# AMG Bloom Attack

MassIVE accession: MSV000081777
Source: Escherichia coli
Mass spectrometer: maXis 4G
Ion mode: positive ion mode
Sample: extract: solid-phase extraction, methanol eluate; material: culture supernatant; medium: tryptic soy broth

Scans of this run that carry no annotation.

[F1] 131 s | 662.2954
{110.0656, 0.04}, {130.0435, 0.04}, {147.0691, 0.12}, {176.0733, 0.15}, {221.0932, 0.50}, {222.0958, 0.05}, {223.0727, 0.07}, {244.1181, 0.64}, {245.1223, 0.07}, {249.0869, 0.54}, {250.0893, 0.07}, {278.1129, 0.07}, {306.1052, 0.46}, {307.1081, 0.06}, {391.1909, 0.11}, {419.1840, 0.21}, {420.1898, 0.05}, {662.2953, 1.00}

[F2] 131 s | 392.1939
{84.0742, 0.07}, {86.0902, 0.24}, {110.0636, 0.10}, {116.0627, 0.24}, {129.0944, 0.06}, {136.0670, 0.22}, {183.1376, 1.00}, {184.1408, 0.09}, {211.1307, 0.67}, {212.1351, 0.06}, {244.1505, 0.10}, {249.1436, 0.31}, {277.1383, 0.10}, {279.1296, 0.06}, {295.1467, 0.19}, {296.1496, 0.03}, {305.1340, 0.04}, {392.1946, 0.35}

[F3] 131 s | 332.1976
{84.0382, 0.07}, {86.0899, 1.00}, {110.0641, 0.09}, {120.0732, 0.06}, {136.0660, 0.06}, {176.0712, 0.07}, {185.1532, 0.74}, {186.1559, 0.11}, {187.1323, 0.40}, {213.1460, 0.33}, {215.1255, 0.47}, {216.1288, 0.06}, {219.1202, 0.63}, {220.1230, 0.07}, {221.0895, 0.17}, {231.1551, 0.17}, {249.0823, 0.17}, {306.1011, 0.18}

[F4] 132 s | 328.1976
{86.0886, 0.13}, {91.0465, 0.03}, {104.0438, 0.04}, {119.0387, 0.03}, {129.0920, 0.02}, {136.0649, 0.31}, {137.0684, 0.02}, {169.1197, 0.10}, {175.0763, 0.03}, {183.1347, 0.04}, {185.1506, 0.12}, {197.1131, 0.14}, {213.1427, 0.05}, {229.1371, 1.00}, {230.1400, 0.11}, {231.1480, 0.03}, {244.1459, 0.03}, {328.1978, 0.25}

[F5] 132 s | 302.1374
{84.0368, 0.68}, {86.0892, 0.22}, {102.0462, 0.10}, {115.0778, 0.10}, {116.0618, 0.09}, {130.0392, 0.77}, {136.0647, 0.81}, {137.0638, 0.11}, {147.0640, 0.28}, {169.1198, 0.39}, {197.1132, 1.00}, {198.1151, 0.13}, {215.1124, 0.22}, {227.0847, 0.37}, {233.1110, 0.35}, {244.1100, 0.85}, {245.1118, 0.09}, {261.1026, 0.31}

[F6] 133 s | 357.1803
{84.0356, 0.67}, {84.0721, 0.41}, {86.0874, 1.00}, {102.0447, 0.29}, {115.0754, 0.30}, {129.0896, 0.99}, {130.0372, 0.30}, {148.0463, 0.85}, {183.1326, 0.14}, {198.1058, 0.16}, {210.1414, 0.11}, {213.1274, 0.23}, {226.0980, 0.84}, {227.1211, 0.14}, {228.1492, 0.16}, {261.1219, 0.19}, {339.1716, 0.39}, {342.2187, 0.17}

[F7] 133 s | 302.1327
{84.0355, 0.68}, {84.0713, 0.15}, {98.0499, 0.15}, {115.0749, 0.12}, {116.0582, 0.12}, {129.0897, 0.11}, {130.0378, 0.79}, {136.0628, 0.88}, {147.0611, 0.30}, {169.1179, 0.41}, {197.1102, 1.00}, {198.1123, 0.10}, {215.1084, 0.23}, {227.0814, 0.46}, {233.1069, 0.32}, {244.1070, 0.78}, {245.1090, 0.14}, {261.0991, 0.33}

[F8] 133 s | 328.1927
{84.0358, 0.02}, {84.0726, 0.04}, {86.0874, 0.10}, {104.0420, 0.05}, {110.0597, 0.03}, {116.0597, 0.03}, {129.0905, 0.03}, {136.0629, 0.12}, {169.1168, 0.09}, {175.0731, 0.02}, {183.1311, 0.03}, {197.1101, 0.14}, {229.1337, 1.00}, {230.1367, 0.11}, {231.1435, 0.02}, {244.1437, 0.03}, {328.1924, 0.23}

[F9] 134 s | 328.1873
{84.0340, 0.06}, {84.0709, 0.04}, {86.0861, 0.13}, {104.0406, 0.06}, {110.0588, 0.06}, {116.0567, 0.06}, {129.0876, 0.05}, {136.0602, 0.04}, {139.1073, 0.11}, {167.0997, 0.06}, {169.1151, 0.12}, {175.0712, 0.03}, {195.0916, 0.20}, {197.1065, 0.17}, {229.1295, 1.00}, {230.1328, 0.14}, {244.1379, 0.04}, {328.1881, 0.22}

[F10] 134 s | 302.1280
{84.0340, 0.69}, {84.0706, 0.39}, {86.0862, 0.57}, {98.0482, 0.15}, {110.0583, 0.20}, {116.0574, 0.18}, {129.0885, 0.43}, {130.0346, 0.55}, {136.0604, 0.82}, {137.0599, 0.16}, {147.0604, 0.29}, {169.1162, 0.35}, {197.1067, 1.00}, {215.1058, 0.20}, {227.0777, 0.50}, {233.1026, 0.33}, {244.1028, 0.80}, {261.0935, 0.33}

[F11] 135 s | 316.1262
{86.0851, 0.06}, {104.0394, 0.20}, {112.0721, 0.13}, {141.0827, 0.05}, {157.0877, 0.04}, {183.1013, 0.13}, {183.1248, 0.05}, {188.0707, 0.26}, {195.0518, 0.05}, {200.1257, 0.18}, {202.0665, 0.08}, {213.0610, 0.11}, {227.0855, 0.07}, {229.1259, 0.40}, {230.1293, 0.05}, {255.0772, 0.07}, {272.1018, 1.00}, {273.1040, 0.12}

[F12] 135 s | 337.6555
{84.0695, 0.56}, {86.0846, 0.15}, {101.0938, 0.06}, {110.0564, 0.07}, {116.0554, 1.00}, {117.0591, 0.07}, {120.0647, 0.13}, {129.0854, 0.31}, {136.0584, 0.50}, {155.0991, 0.06}, {181.1119, 0.12}, {182.1073, 0.05}, {183.1243, 0.05}, {233.1001, 0.07}, {244.1342, 0.09}, {261.0896, 0.06}, {281.1594, 0.05}, {299.1707, 0.32}

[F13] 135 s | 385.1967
{86.0847, 0.25}, {110.0570, 0.08}, {127.0702, 0.54}, {155.0620, 1.00}, {156.0642, 0.05}, {183.1263, 0.05}, {211.1179, 0.04}, {215.1122, 0.40}, {231.1408, 0.05}, {240.1403, 0.31}, {268.1318, 0.43}, {269.1350, 0.05}, {272.1276, 0.12}, {315.1125, 0.04}, {328.1818, 0.07}, {339.1974, 0.04}, {363.1308, 0.06}, {385.1965, 0.20}

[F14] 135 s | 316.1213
{104.0373, 0.16}, {112.0702, 0.13}, {141.0816, 0.04}, {157.0861, 0.04}, {183.0983, 0.13}, {183.1217, 0.04}, {188.0675, 0.20}, {195.0489, 0.05}, {200.1225, 0.17}, {202.0635, 0.06}, {213.0571, 0.11}, {227.0817, 0.08}, {229.1228, 0.36}, {230.1253, 0.05}, {255.0730, 0.07}, {272.0971, 1.00}, {273.1003, 0.11}, {292.1221, 0.05}

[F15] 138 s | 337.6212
{84.0287, 0.06}, {115.0666, 0.03}, {120.0593, 0.02}, {130.0268, 0.15}, {136.0518, 0.11}, {143.0927, 0.75}, {144.0955, 0.06}, {147.0504, 0.20}, {166.0632, 0.02}, {171.0834, 0.20}, {227.0635, 0.11}, {233.0880, 0.20}, {234.0921, 0.03}, {244.0871, 1.00}, {245.0907, 0.11}, {261.0786, 0.14}, {262.0810, 0.02}, {268.1199, 0.05}

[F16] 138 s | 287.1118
{86.0806, 0.05}, {99.0731, 0.04}, {110.0522, 0.04}, {112.0667, 0.13}, {113.0508, 0.03}, {116.0503, 1.00}, {117.0533, 0.09}, {120.0585, 0.16}, {127.0634, 0.09}, {142.0724, 0.35}, {154.0696, 0.03}, {155.0539, 0.09}, {156.0694, 0.06}, {169.0788, 0.11}, {186.1039, 0.16}, {214.0937, 0.57}, {215.0926, 0.04}, {217.0967, 0.05}

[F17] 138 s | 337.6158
{84.0277, 0.09}, {115.0645, 0.03}, {120.0575, 0.03}, {130.0247, 0.21}, {136.0498, 0.15}, {143.0904, 0.81}, {144.0934, 0.06}, {147.0483, 0.21}, {166.0566, 0.03}, {171.0800, 0.20}, {172.0835, 0.02}, {227.0603, 0.11}, {233.0854, 0.19}, {234.0889, 0.03}, {244.0833, 1.00}, {245.0858, 0.11}, {261.0745, 0.13}, {268.1159, 0.04}

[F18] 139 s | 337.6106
{84.0263, 0.08}, {86.0769, 0.03}, {110.0488, 0.03}, {115.0620, 0.03}, {120.0555, 0.05}, {130.0221, 0.15}, {136.0472, 0.12}, {143.0881, 0.79}, {144.0911, 0.05}, {147.0459, 0.20}, {171.0778, 0.19}, {227.0566, 0.11}, {233.0804, 0.16}, {234.0847, 0.03}, {244.0787, 1.00}, {245.0813, 0.10}, {261.0685, 0.14}, {268.1104, 0.04}

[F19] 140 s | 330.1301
{86.0766, 0.40}, {104.0287, 0.12}, {118.0588, 0.10}, {128.0780, 1.00}, {129.0772, 0.14}, {157.0977, 0.09}, {171.1105, 0.08}, {173.0905, 0.16}, {175.0516, 0.08}, {185.0877, 0.13}, {185.1236, 0.26}, {195.0703, 0.16}, {213.0765, 0.37}, {213.1122, 0.13}, {217.0704, 0.33}, {244.1120, 0.08}, {284.1343, 0.07}, {330.1300, 0.23}

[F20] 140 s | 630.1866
{120.0533, 0.07}, {129.0735, 0.19}, {130.0211, 0.06}, {147.0438, 0.18}, {217.0720, 0.06}, {227.0534, 0.05}, {240.0818, 0.06}, {244.0752, 0.56}, {245.0753, 0.06}, {314.1046, 0.05}, {341.1072, 0.09}, {369.1100, 0.05}, {391.1108, 0.06}, {428.1193, 0.05}, {627.2310, 0.10}, {628.1871, 0.07}, {628.2301, 0.06}, {630.1862, 1.00}

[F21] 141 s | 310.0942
{84.0599, 0.17}, {86.0757, 0.04}, {104.0273, 0.84}, {105.0293, 0.05}, {106.0222, 0.04}, {116.0418, 0.10}, {120.0519, 0.23}, {129.0706, 0.10}, {130.0551, 0.10}, {147.0779, 0.16}, {217.0814, 0.15}, {226.1006, 0.08}, {238.0738, 0.04}, {244.1078, 1.00}, {245.0732, 0.12}, {245.1074, 0.12}, {251.0633, 0.03}, {286.0990, 0.05}

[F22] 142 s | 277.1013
{84.0228, 0.66}, {86.0734, 1.00}, {98.0342, 0.10}, {107.0220, 0.15}, {116.0407, 0.16}, {120.0498, 0.90}, {130.0168, 0.69}, {136.0405, 0.37}, {147.0388, 0.23}, {169.0890, 0.21}, {171.0711, 0.10}, {183.1038, 0.40}, {197.0783, 0.20}, {211.0911, 1.00}, {212.0885, 0.12}, {227.0473, 0.47}, {244.0685, 0.89}, {245.0688, 0.14}

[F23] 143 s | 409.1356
{83.0373, 0.09}, {86.0722, 0.10}, {98.0698, 0.06}, {112.0822, 0.11}, {139.0852, 0.38}, {141.1000, 0.06}, {153.0610, 0.41}, {167.0729, 0.20}, {169.0884, 0.21}, {181.0486, 0.07}, {195.0606, 0.42}, {197.0758, 0.32}, {215.0814, 1.00}, {216.0835, 0.09}, {294.1027, 0.05}, {298.0965, 0.49}, {299.0992, 0.06}, {365.1548, 0.05}

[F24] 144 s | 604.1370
{86.0715, 0.20}, {110.0410, 0.13}, {116.0393, 0.16}, {129.0669, 0.12}, {136.0391, 0.20}, {169.0864, 0.19}, {174.0192, 0.13}, {197.0741, 0.12}, {211.0889, 0.12}, {227.0419, 0.17}, {233.0677, 0.13}, {244.0633, 0.18}, {245.0494, 0.16}, {261.0540, 0.14}, {314.0878, 0.18}, {489.1027, 0.30}, {490.1108, 0.12}, {604.1375, 1.00}

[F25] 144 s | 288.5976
{83.0358, 0.03}, {86.0711, 0.24}, {95.0327, 0.03}, {110.0392, 1.00}, {111.0417, 0.06}, {116.0370, 0.71}, {117.0397, 0.05}, {138.0262, 0.04}, {161.0632, 0.04}, {178.0833, 0.25}, {179.0860, 0.03}, {183.0970, 0.03}, {206.0695, 0.03}, {223.0922, 0.39}, {224.0944, 0.05}, {251.0793, 0.45}, {252.0815, 0.06}

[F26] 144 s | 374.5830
{84.0197, 0.13}, {84.0560, 0.15}, {86.0708, 0.10}, {102.0259, 0.10}, {104.0225, 0.11}, {116.0373, 0.25}, {120.0457, 0.15}, {129.0652, 0.11}, {130.0493, 0.13}, {147.0704, 0.16}, {167.0338, 0.69}, {185.0395, 0.36}, {215.0242, 0.10}, {217.0718, 0.18}, {233.0297, 0.43}, {244.0966, 1.00}, {245.0611, 0.11}, {245.0833, 0.12}

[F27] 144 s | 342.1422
{86.0711, 0.13}, {183.0978, 0.10}, {211.0846, 0.11}, {229.0896, 1.00}, {230.0928, 0.12}, {342.1419, 0.22}

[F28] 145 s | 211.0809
{86.0693, 0.12}, {87.0711, 0.01}, {98.0309, 0.04}, {113.0354, 0.01}, {114.0569, 0.03}, {126.0398, 0.01}, {127.0484, 0.01}, {138.0865, 0.05}, {154.0269, 0.09}, {155.0310, 0.02}, {155.1075, 0.02}, {156.1084, 0.01}, {183.0942, 0.09}, {184.0989, 0.01}, {194.0594, 0.01}, {211.0809, 1.00}

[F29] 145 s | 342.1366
{86.0696, 0.17}, {116.0354, 0.03}, {183.0940, 0.13}, {185.1095, 0.06}, {199.1217, 0.03}, {211.0809, 0.16}, {213.0956, 0.03}, {229.0860, 1.00}, {230.0890, 0.14}, {245.1121, 0.03}, {342.1360, 0.25}

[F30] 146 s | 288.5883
{83.0340, 0.03}, {86.0684, 0.23}, {93.0148, 0.02}, {95.0302, 0.03}, {110.0358, 1.00}, {111.0382, 0.05}, {116.0334, 0.77}, {117.0365, 0.05}, {138.0224, 0.04}, {161.0581, 0.05}, {178.0778, 0.24}, {179.0798, 0.03}, {183.0918, 0.03}, {206.0652, 0.03}, {223.0851, 0.40}, {224.0880, 0.05}, {251.0713, 0.47}, {252.0731, 0.07}

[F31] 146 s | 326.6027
{84.0170, 0.06}, {86.0685, 0.35}, {101.0380, 0.03}, {115.0492, 0.03}, {130.0084, 0.14}, {147.0296, 0.25}, {169.0800, 0.22}, {185.1065, 0.43}, {186.1098, 0.04}, {191.0871, 0.04}, {197.0661, 0.16}, {211.0786, 0.03}, {213.0928, 0.17}, {227.0317, 0.16}, {244.0524, 1.00}, {245.0547, 0.12}, {310.1158, 0.16}, {311.1173, 0.03}

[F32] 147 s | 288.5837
{83.0318, 0.02}, {86.0670, 0.29}, {93.0130, 0.02}, {95.0284, 0.02}, {110.0341, 1.00}, {111.0362, 0.05}, {116.0315, 0.83}, {117.0344, 0.06}, {138.0195, 0.04}, {161.0546, 0.05}, {178.0749, 0.23}, {183.0892, 0.03}, {206.0604, 0.03}, {211.0735, 0.02}, {223.0818, 0.43}, {224.0845, 0.05}, {251.0673, 0.54}, {252.0700, 0.08}

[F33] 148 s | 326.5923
{84.0140, 0.07}, {86.0657, 0.39}, {116.0284, 0.08}, {128.0617, 0.29}, {130.0045, 0.13}, {147.0244, 0.22}, {169.0749, 0.23}, {185.1007, 0.44}, {191.0810, 0.04}, {197.0599, 0.18}, {213.0511, 0.07}, {213.0860, 0.18}, {217.0434, 0.08}, {227.0236, 0.13}, {244.0448, 1.00}, {245.0445, 0.10}, {310.1042, 0.13}, {311.1051, 0.03}

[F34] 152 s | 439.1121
{86.0600, 0.18}, {98.0189, 0.07}, {116.0223, 0.03}, {120.0312, 0.03}, {126.0022, 0.06}, {183.0742, 0.35}, {184.0777, 0.03}, {195.0328, 0.03}, {211.0573, 0.67}, {212.0592, 0.07}, {215.0545, 0.03}, {229.0609, 0.72}, {230.0652, 0.09}, {308.0697, 0.02}, {324.0960, 0.03}, {326.0743, 1.00}, {327.0760, 0.13}, {439.1118, 0.36}

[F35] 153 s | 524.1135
{86.0577, 0.11}, {116.0188, 0.25}, {169.0589, 0.65}, {170.0611, 0.07}, {185.0831, 0.18}, {197.0415, 0.98}, {198.0446, 0.09}, {213.0658, 0.22}, {215.0431, 0.08}, {310.0758, 0.39}, {311.0783, 0.06}, {312.0544, 1.00}, {313.0565, 0.17}, {381.1180, 0.10}, {409.1013, 0.31}, {410.1029, 0.06}, {425.0884, 0.06}, {524.1127, 0.07}

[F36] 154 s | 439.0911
{86.0562, 0.37}, {87.0590, 0.02}, {98.0142, 0.06}, {116.0169, 0.23}, {125.9968, 0.03}, {183.0656, 0.56}, {184.0683, 0.06}, {211.0478, 1.00}, {212.0504, 0.10}, {229.0502, 0.36}, {230.0533, 0.04}, {296.0977, 0.04}, {324.0805, 0.66}, {325.0826, 0.10}, {326.0588, 0.36}, {327.0616, 0.05}, {342.0838, 0.02}, {439.0912, 0.91}

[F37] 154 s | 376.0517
{86.0558, 0.08}, {103.0072, 0.03}, {110.0204, 0.04}, {120.0251, 0.47}, {121.0282, 0.03}, {132.0405, 0.03}, {183.0637, 0.03}, {185.0803, 0.04}, {211.0477, 0.02}, {213.0623, 0.03}, {217.0346, 0.21}, {218.0363, 0.02}, {223.0514, 0.02}, {229.0498, 1.00}, {230.0529, 0.10}, {244.0214, 0.02}, {245.0170, 0.19}, {376.0520, 0.31}

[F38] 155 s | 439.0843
{86.0548, 0.34}, {98.0125, 0.03}, {116.0153, 0.19}, {125.9949, 0.03}, {183.0625, 0.43}, {184.0659, 0.05}, {185.0778, 0.02}, {211.0444, 1.00}, {212.0469, 0.11}, {213.0580, 0.06}, {229.0465, 0.37}, {230.0494, 0.04}, {296.0932, 0.03}, {324.0756, 0.62}, {325.0771, 0.10}, {326.0535, 0.33}, {327.0565, 0.06}, {439.0844, 0.82}

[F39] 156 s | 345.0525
{83.0184, 0.04}, {86.0536, 0.26}, {110.0168, 1.00}, {111.0203, 0.04}, {116.0132, 0.33}, {137.9988, 0.07}, {165.9799, 0.08}, {178.0471, 0.33}, {183.0597, 0.07}, {211.0417, 0.05}, {217.0440, 0.06}, {223.0459, 0.53}, {224.0497, 0.05}, {229.0429, 0.63}, {230.0455, 0.06}, {234.0098, 0.06}, {251.0276, 0.76}, {252.0312, 0.10}

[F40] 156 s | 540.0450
{86.0535, 0.22}, {141.0327, 0.09}, {155.0415, 0.14}, {183.0224, 0.09}, {183.0589, 0.14}, {195.0170, 0.07}, {200.0418, 0.67}, {201.0414, 0.09}, {211.0404, 0.07}, {215.0337, 1.00}, {216.0354, 0.12}, {228.0229, 0.16}, {230.0014, 0.07}, {308.0451, 0.08}, {316.0329, 0.11}, {409.0405, 0.07}, {418.0360, 0.06}, {537.0391, 0.05}

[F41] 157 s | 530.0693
{120.0283, 0.09}, {127.0312, 0.31}, {128.0341, 0.02}, {155.0144, 0.27}, {156.0168, 0.02}, {217.0401, 0.02}, {229.0562, 1.00}, {230.0585, 0.13}, {274.0369, 0.04}, {284.0172, 0.04}, {302.0203, 0.12}, {303.0226, 0.02}, {376.0615, 0.08}, {399.0316, 0.04}, {530.0693, 0.19}

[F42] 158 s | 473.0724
{120.0286, 0.07}, {217.0401, 0.15}, {218.0436, 0.02}, {229.0562, 1.00}, {230.0589, 0.12}, {245.0227, 0.12}, {376.0624, 0.07}, {473.0722, 0.08}

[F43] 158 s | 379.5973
{84.0187, 0.19}, {102.0242, 0.55}, {118.0508, 1.00}, {120.0449, 0.36}, {141.0596, 0.13}, {143.0757, 0.75}, {169.0485, 0.14}, {171.0626, 0.59}, {183.0600, 0.20}, {199.0494, 0.34}, {217.0697, 0.99}, {218.0717, 0.16}, {227.0365, 0.70}, {229.0504, 0.33}, {245.0564, 0.90}, {268.0872, 0.53}, {326.0755, 0.20}, {344.0820, 0.88}

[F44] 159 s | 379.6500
{84.0309, 0.24}, {86.0820, 0.24}, {102.0380, 0.56}, {116.0532, 0.19}, {118.0677, 1.00}, {120.0621, 0.59}, {143.0949, 0.78}, {171.0863, 0.49}, {185.1350, 0.19}, {199.0778, 0.24}, {217.1001, 0.60}, {227.0680, 0.55}, {229.0839, 0.22}, {244.0913, 0.29}, {245.0922, 0.68}, {268.1252, 0.46}, {326.1196, 0.24}, {344.1272, 0.60}

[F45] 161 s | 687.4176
{120.0941, 0.15}, {157.1167, 0.08}, {167.1022, 0.13}, {171.0974, 0.08}, {185.1148, 0.08}, {189.1091, 0.08}, {207.1383, 0.09}, {212.1286, 0.15}, {217.1091, 0.25}, {229.1827, 1.00}, {230.1861, 0.12}, {288.1546, 0.12}, {309.1839, 0.07}, {343.2397, 0.06}, {440.3049, 0.31}, {534.2859, 0.08}, {535.3289, 0.07}, {685.4524, 0.24}

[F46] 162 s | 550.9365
{120.1109, 0.04}, {127.1193, 0.05}, {133.0950, 0.04}, {136.1108, 0.26}, {155.1219, 0.17}, {183.1969, 0.09}, {213.1425, 0.10}, {217.1905, 0.13}, {230.1739, 1.00}, {231.1773, 0.11}, {235.2058, 0.16}, {245.1925, 0.09}, {252.2000, 0.04}, {263.2080, 0.09}, {337.3120, 0.12}, {360.2862, 0.04}, {365.3138, 0.18}, {399.3076, 0.03}

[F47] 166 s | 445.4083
{119.0922, 0.04}, {120.1243, 0.12}, {127.1331, 0.15}, {136.1253, 1.00}, {137.1280, 0.09}, {155.1378, 0.19}, {217.2132, 0.25}, {229.2388, 0.60}, {230.2419, 0.08}, {235.2302, 0.65}, {236.2339, 0.08}, {245.2189, 0.23}, {263.2360, 0.17}, {286.2818, 0.15}, {383.3701, 0.58}, {384.3741, 0.12}, {399.3484, 0.32}, {400.3536, 0.07}

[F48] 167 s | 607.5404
{116.1093, 0.07}, {120.1201, 0.13}, {127.1272, 0.07}, {136.1205, 0.27}, {155.1331, 0.18}, {183.2107, 0.17}, {185.2282, 0.13}, {213.1600, 0.07}, {213.2329, 0.11}, {217.2059, 0.13}, {229.2331, 0.12}, {230.1915, 1.00}, {231.1920, 0.12}, {240.2520, 0.05}, {245.2079, 0.10}, {337.3393, 0.09}, {365.3412, 0.10}, {594.5241, 0.09}

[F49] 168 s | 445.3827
{86.1223, 0.10}, {120.1164, 0.14}, {127.1248, 0.13}, {136.1171, 1.00}, {137.1208, 0.07}, {155.1286, 0.20}, {217.2000, 0.18}, {229.2255, 0.50}, {230.2255, 0.07}, {235.2164, 0.58}, {236.2216, 0.11}, {245.2046, 0.19}, {263.2209, 0.17}, {286.2659, 0.13}, {383.3473, 0.52}, {384.3490, 0.09}, {399.3257, 0.31}, {400.3343, 0.07}

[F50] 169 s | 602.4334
{116.1027, 0.62}, {120.1129, 0.37}, {167.1283, 0.37}, {215.1449, 0.10}, {217.1947, 1.00}, {218.1968, 0.13}, {245.1967, 0.60}, {246.2032, 0.09}, {263.2120, 0.18}, {340.2286, 0.86}, {341.2309, 0.16}, {360.2927, 0.91}, {361.2954, 0.27}, {459.3357, 0.56}, {460.3366, 0.15}, {487.3380, 0.42}, {488.3378, 0.10}, {602.4347, 0.12}

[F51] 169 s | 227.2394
{86.1195, 0.37}, {87.1229, 0.04}, {98.0190, 0.02}, {99.1248, 0.02}, {114.1222, 0.08}, {115.1260, 0.05}, {124.1131, 0.02}, {125.1138, 0.02}, {154.2012, 0.14}, {164.1881, 0.02}, {180.1626, 0.02}, {182.2025, 0.12}, {183.1418, 0.03}, {188.1321, 0.02}, {199.2386, 0.08}, {200.2372, 0.03}, {211.1796, 0.02}, {227.2403, 1.00}

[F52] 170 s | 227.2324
{86.1165, 0.33}, {87.1196, 0.05}, {97.1215, 0.02}, {110.1273, 0.02}, {114.1194, 0.18}, {142.0988, 0.01}, {153.1426, 0.02}, {154.0891, 0.01}, {154.1962, 0.08}, {155.2022, 0.03}, {181.1428, 0.02}, {181.2157, 0.01}, {182.1626, 0.03}, {182.2003, 0.14}, {183.1362, 0.02}, {199.2314, 0.06}, {211.1619, 0.02}, {227.2330, 1.00}

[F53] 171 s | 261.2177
{86.1146, 0.20}, {91.0735, 0.03}, {103.0773, 0.04}, {113.0592, 0.04}, {114.1160, 0.06}, {120.1069, 1.00}, {121.1098, 0.09}, {130.0909, 0.02}, {132.1113, 0.03}, {148.1105, 0.02}, {188.1848, 0.13}, {216.1858, 0.18}, {233.2187, 0.22}, {234.2211, 0.03}, {261.2178, 0.80}

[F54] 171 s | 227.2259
{86.1140, 0.77}, {114.1162, 0.06}, {131.1144, 0.07}, {136.1393, 0.05}, {149.1339, 0.08}, {154.1010, 0.09}, {154.1854, 0.07}, {180.1626, 0.05}, {182.1961, 0.28}, {183.1955, 0.06}, {198.1303, 0.06}, {199.2299, 0.15}, {204.1745, 0.05}, {208.1363, 0.06}, {209.1390, 0.05}, {209.2052, 0.05}, {211.1570, 0.07}, {227.2259, 1.00}

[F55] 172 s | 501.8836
{86.1119, 0.46}, {116.0934, 0.09}, {120.1031, 0.24}, {127.1103, 0.17}, {136.1016, 0.60}, {155.1113, 0.28}, {185.2007, 0.51}, {213.2025, 0.36}, {217.1750, 0.22}, {229.1989, 1.00}, {230.2026, 0.17}, {233.1707, 0.08}, {245.1747, 0.16}, {261.1756, 0.09}, {286.2323, 0.17}, {383.3038, 0.66}, {399.2791, 0.22}, {408.2719, 0.10}

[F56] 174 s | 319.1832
{105.0548, 0.03}, {105.0803, 0.03}, {118.0544, 0.03}, {128.1154, 0.03}, {132.0734, 0.09}, {136.0671, 0.08}, {160.0718, 0.08}, {178.0849, 0.98}, {179.0966, 0.04}, {180.0880, 0.03}, {187.0804, 0.04}, {205.0990, 0.18}, {206.0850, 0.28}, {207.0810, 0.05}, {255.1597, 0.05}, {273.1723, 1.00}, {274.1738, 0.17}, {319.1804, 0.32}

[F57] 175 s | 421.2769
{124.1209, 0.02}, {136.1103, 0.02}, {151.1342, 0.67}, {152.1364, 0.06}, {169.1469, 0.02}, {179.1312, 0.16}, {207.1287, 1.00}, {208.1310, 0.10}, {215.1555, 0.65}, {216.1577, 0.07}

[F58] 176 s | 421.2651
{116.0769, 0.02}, {151.1298, 0.78}, {152.1335, 0.08}, {179.1277, 0.15}, {207.1230, 1.00}, {208.1240, 0.11}, {215.1496, 0.73}, {216.1511, 0.05}, {229.1657, 0.02}

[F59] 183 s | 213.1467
{86.0961, 0.06}, {87.0992, 0.02}, {92.0453, 0.02}, {94.0203, 0.02}, {99.0619, 0.04}, {149.1104, 0.02}, {154.0578, 0.02}, {168.0449, 0.02}, {169.0833, 0.05}, {169.1103, 0.02}, {180.0635, 0.03}, {184.0772, 0.02}, {184.1521, 0.02}, {185.0741, 0.02}, {186.0737, 0.02}, {194.1561, 0.02}, {211.1414, 0.02}, {213.1460, 1.00}

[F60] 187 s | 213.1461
{86.0952, 0.01}, {87.0928, 0.01}, {98.0595, 0.01}, {99.0620, 0.01}, {99.0945, 0.01}, {114.0869, 0.01}, {139.1255, 0.02}, {151.0860, 0.01}, {155.0751, 0.01}, {167.0650, 0.01}, {183.1504, 0.01}, {184.1468, 0.01}, {185.1182, 0.01}, {185.1623, 0.01}, {186.0711, 0.01}, {202.1095, 0.01}, {211.1416, 0.01}, {213.1460, 1.00}

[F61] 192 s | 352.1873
{123.0552, 0.13}, {137.1072, 0.06}, {161.1087, 0.03}, {179.1180, 0.62}, {180.1202, 0.07}, {207.1145, 0.05}, {235.1080, 1.00}, {236.1115, 0.10}, {352.1868, 0.52}

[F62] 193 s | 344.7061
{84.0445, 0.11}, {84.0788, 0.07}, {86.0923, 0.08}, {130.0503, 0.25}, {137.1084, 0.11}, {147.0761, 0.17}, {152.1409, 0.08}, {153.0990, 0.26}, {154.1077, 0.11}, {179.1149, 0.07}, {193.1697, 0.16}, {209.1483, 0.20}, {221.1658, 0.49}, {222.1694, 0.07}, {227.1052, 0.24}, {244.1293, 0.31}, {249.1602, 1.00}, {343.1841, 0.06}

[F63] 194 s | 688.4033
{136.0792, 0.18}, {206.0797, 0.13}, {221.1647, 0.26}, {222.1698, 0.12}, {224.0892, 0.27}, {229.1567, 0.81}, {230.1583, 0.13}, {244.1306, 0.59}, {245.1163, 0.29}, {249.1603, 1.00}, {250.1631, 0.17}, {251.1011, 0.58}, {319.1651, 0.15}, {326.2077, 1.00}, {336.1888, 0.19}, {344.1850, 0.13}, {364.1826, 0.22}, {440.2537, 0.56}

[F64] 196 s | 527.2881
{145.0634, 0.03}, {172.0742, 0.17}, {173.0794, 0.02}, {185.0483, 0.03}, {200.0711, 1.00}, {201.0739, 0.14}, {229.1545, 0.24}, {230.1573, 0.04}, {271.1441, 0.38}, {272.1502, 0.05}, {299.1396, 0.39}, {300.1434, 0.11}

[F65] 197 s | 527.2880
{86.0944, 0.04}, {145.0664, 0.04}, {155.0714, 0.03}, {171.0676, 0.03}, {172.0763, 0.16}, {180.0835, 0.03}, {182.0616, 0.03}, {185.0486, 0.08}, {200.0714, 1.00}, {201.0749, 0.15}, {206.0554, 0.03}, {229.1557, 0.27}, {230.1602, 0.03}, {271.1455, 0.24}, {272.1500, 0.03}, {299.1397, 0.26}, {300.1458, 0.05}, {303.1717, 0.03}

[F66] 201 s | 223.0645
{91.0552, 0.16}, {99.0559, 0.11}, {136.9705, 0.11}, {137.1123, 0.15}, {149.1078, 0.22}, {162.9700, 0.11}, {165.9444, 0.11}, {170.0659, 0.11}, {191.0010, 0.15}, {194.0854, 0.09}, {196.9979, 0.10}, {197.1399, 0.12}, {207.0316, 0.37}, {209.0116, 0.38}, {210.1191, 0.25}, {211.0177, 0.18}, {220.0444, 0.11}, {223.0633, 1.00}

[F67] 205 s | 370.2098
{86.0946, 0.16}, {132.0552, 0.03}, {132.0997, 0.03}, {133.0393, 0.02}, {160.0490, 0.09}, {178.0602, 0.49}, {179.0629, 0.05}, {183.1480, 0.17}, {188.0450, 0.04}, {206.0561, 0.33}, {211.1429, 0.11}, {229.1541, 0.84}, {230.1565, 0.10}, {242.1366, 0.03}, {273.1338, 1.00}, {274.1375, 0.16}, {301.1287, 0.76}, {302.1309, 0.17}

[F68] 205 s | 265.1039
{84.0819, 0.14}, {85.0991, 0.12}, {100.0670, 0.08}, {108.0776, 0.12}, {110.0962, 0.08}, {121.0778, 0.07}, {122.0562, 0.08}, {130.9983, 0.10}, {131.0645, 0.08}, {166.0738, 0.10}, {177.1401, 0.10}, {198.1321, 0.09}, {209.0965, 0.11}, {214.0662, 0.10}, {221.1657, 0.10}, {222.1261, 0.08}, {250.1410, 0.14}, {265.1010, 1.00}

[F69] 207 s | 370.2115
{86.0941, 0.08}, {87.0987, 0.03}, {116.0703, 0.03}, {160.0483, 0.08}, {178.0622, 0.42}, {183.1504, 0.14}, {206.0544, 0.32}, {211.1414, 0.11}, {229.1554, 0.86}, {230.1561, 0.12}, {242.1402, 0.06}, {255.1268, 0.06}, {268.1304, 0.04}, {269.1340, 0.07}, {273.1344, 1.00}, {274.1411, 0.20}, {301.1298, 0.98}, {302.1298, 0.07}

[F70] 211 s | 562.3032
{84.0434, 0.42}, {86.0939, 0.21}, {118.0844, 0.56}, {120.0803, 0.29}, {170.1160, 0.22}, {183.1127, 0.22}, {199.1075, 0.47}, {209.1643, 0.20}, {217.1328, 0.56}, {227.1006, 0.52}, {229.1537, 0.41}, {245.1213, 0.34}, {295.1660, 0.57}, {344.1790, 1.00}, {345.1844, 0.25}, {390.7168, 0.23}, {486.2670, 0.51}, {539.2829, 0.32}

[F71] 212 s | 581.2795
{86.0976, 0.08}, {120.0778, 0.07}, {194.1214, 0.06}, {223.1407, 0.06}, {230.1639, 0.08}, {245.1122, 0.08}, {249.1546, 0.06}, {251.1417, 0.06}, {313.1588, 0.06}, {330.2023, 0.07}, {369.1893, 0.07}, {395.6921, 0.16}, {458.2195, 0.08}, {531.7405, 0.18}, {532.2443, 0.11}, {532.7537, 0.06}, {549.2423, 0.07}, {581.2786, 1.00}

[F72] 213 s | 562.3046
{84.0434, 0.42}, {120.0840, 0.33}, {126.0532, 0.24}, {137.1092, 0.26}, {153.1072, 0.19}, {193.1704, 0.43}, {199.1153, 0.23}, {199.1448, 0.25}, {217.1377, 0.53}, {221.1606, 0.26}, {249.1609, 1.00}, {292.1675, 0.25}, {295.1655, 0.26}, {344.1823, 0.64}, {345.1826, 0.54}, {405.2160, 0.19}, {464.2581, 0.23}, {559.2877, 0.20}

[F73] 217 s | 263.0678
{86.0946, 0.05}, {99.0889, 0.10}, {112.0243, 0.05}, {113.0658, 0.11}, {137.0668, 0.05}, {166.0874, 0.14}, {178.0392, 0.06}, {181.0616, 0.05}, {196.0779, 0.05}, {206.0831, 0.11}, {216.9671, 0.07}, {219.1134, 0.05}, {219.1596, 0.06}, {220.1048, 0.11}, {241.1326, 0.06}, {250.1154, 0.08}, {261.1151, 0.21}, {263.0669, 1.00}

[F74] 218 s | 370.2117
{86.0974, 0.12}, {116.0684, 0.12}, {166.0838, 0.09}, {183.1496, 0.12}, {184.0947, 0.30}, {188.0455, 0.19}, {195.1105, 0.12}, {206.0548, 0.20}, {211.1438, 0.08}, {223.1096, 0.06}, {229.1538, 1.00}, {230.1611, 0.09}, {231.1240, 0.25}, {251.0997, 0.16}, {273.1342, 0.49}, {274.1442, 0.13}, {301.1292, 0.38}, {324.6524, 0.06}
